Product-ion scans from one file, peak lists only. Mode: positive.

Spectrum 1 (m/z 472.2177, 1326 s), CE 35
#M/Z	Rel. Int.
149.026	100
150.029	7
167.037	78
280.150	8
280.170	16
295.212	8
295.233	15
369.141	6
397.252	17
397.285	28
454.270	23
454.311	35

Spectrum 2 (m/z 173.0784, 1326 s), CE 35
#M/Z	Rel. Int.
95.060	5
96.046	5
114.057	11
117.072	6
130.042	6
130.969	38
131.089	21
131.933	47
131.964	4
132.007	6
132.084	10
144.105	4
145.068	5
145.105	20
148.981	100
149.944	47
149.964	8
149.984	8
150.018	32
154.090	9
155.077	9
156.069	5
166.992	46
167.976	5

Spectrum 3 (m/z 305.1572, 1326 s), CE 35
#M/Z	Rel. Int.
113.060	10
126.022	22
137.060	13
151.076	15
162.068	19
166.086	36
168.102	16
180.102	99
182.117	100
183.121	24
191.107	23
207.092	46
245.165	14
246.076	27
247.167	9
259.169	13
261.131	10
263.095	14
263.131	11
264.066	18
269.154	16
269.226	16
270.161	26
276.897	13
277.073	11
281.106	26
282.110	16
286.188	13
286.225	12
287.111	12
287.128	39
287.163	74
287.201	56
287.237	41
288.172	46
305.158	17

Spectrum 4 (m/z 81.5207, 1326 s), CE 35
#M/Z	Rel. Int.
54.034	11
56.965	100
70.013	4
79.018	49

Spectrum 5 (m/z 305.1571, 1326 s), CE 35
#M/Z	Rel. Int.
126.022	7
166.086	39
168.102	11
180.102	100
181.105	8
182.117	6
245.165	17
264.053	21
287.126	25
287.164	8
287.177	7
287.200	19
287.237	7
305.157	15

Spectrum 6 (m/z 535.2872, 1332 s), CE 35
#M/Z	Rel. Int.
358.243	8
359.219	22
359.255	100
360.221	4
360.259	13
477.282	85
478.286	14
517.279	5
535.289	5

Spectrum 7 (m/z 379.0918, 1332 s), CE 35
#M/Z	Rel. Int.
138.997	9
157.008	26
169.050	44
201.116	9
211.044	42
211.057	100
212.060	8
224.089	6
224.103	13
233.025	10
233.040	22
251.034	8
251.051	17
294.197	9
295.179	8
295.201	16
302.195	5
303.199	9
304.178	10
304.202	22
321.214	4
333.217	7
337.216	7
355.227	6
360.237	7
360.267	7
361.210	6
361.248	6

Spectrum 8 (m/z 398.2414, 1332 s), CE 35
#M/Z	Rel. Int.
299.139	70
357.000	79
380.092	94
381.117	100

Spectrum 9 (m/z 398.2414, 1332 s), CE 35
#M/Z	Rel. Int.
353.077	60
380.136	100
381.205	63

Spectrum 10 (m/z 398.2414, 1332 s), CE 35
#M/Z	Rel. Int.
381.124	97
381.149	100

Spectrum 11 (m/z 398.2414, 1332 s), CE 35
#M/Z	Rel. Int.
318.045	95
357.055	100
380.069	48
380.122	50
381.101	56
381.213	54

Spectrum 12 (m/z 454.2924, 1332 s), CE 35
#M/Z	Rel. Int.
199.144	11
200.147	5
208.001	11
261.114	6
267.280	5
268.283	9
278.175	100
279.125	7
279.157	20
279.177	10
279.193	29
279.230	17
315.181	8
322.141	5
325.181	5
374.233	5
375.108	17
378.276	5
379.261	24
413.266	98
414.269	23
419.242	6
430.233	16
431.238	18
436.170	5
436.281	69
437.179	9
437.247	46
437.286	9
437.345	4
448.245	19
449.246	19
